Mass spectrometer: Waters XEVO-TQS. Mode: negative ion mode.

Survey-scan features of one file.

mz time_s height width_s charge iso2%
308.633 359 6.2e6 14 - -
310.234 359 3.6e6 12 - -
234.482 359 2.6e6 14 - -
234.354 359 2.2e6 16 - -
61.124 359 2.0e6 16 - -
61.893 361 1.4e7 110 - -
62.149 361 1.1e7 112 - -
308.889 361 1.1e7 14 - -
309.145 361 1.1e7 16 - -
309.273 361 1.0e7 16 - -
309.081 361 9.0e6 16 - -
309.594 361 8.8e6 16 - -
308.697 361 7.9e6 16 - -
309.658 361 6.0e6 14 - -
137.528 361 3.1e6 29 - -
224.300 361 2.9e6 27 - -
159.494 361 2.4e6 16 - -
231.088 361 2.3e6 14 - -
308.761 363 1.1e7 16 - -
308.825 363 1.1e7 16 - -
309.017 363 9.8e6 16 - -
138.233 363 3.6e6 27 - -
212.646 363 3.2e6 51 - -
310.170 363 3.0e6 8 - -
62.213 365 1.0e7 116 - -
309.401 365 9.8e6 16 - -
61.445 365 5.1e6 80 - -
309.722 365 4.4e6 12 - -
137.784 365 3.2e6 29 - -
299.733 367 1.2e7 8 - -
426.960 367 5.9e6 8 - -
299.925 367 5.7e6 8 - -
212.966 367 5.1e6 47 - -
300.245 367 4.8e6 8 - -
427.152 367 4.5e6 10 - -
138.169 367 3.6e6 41 - -
316.957 367 3.0e6 45 - -
427.408 367 2.5e6 12 - -
213.158 369 4.1e6 35 - -
138.041 369 3.2e6 69 - -
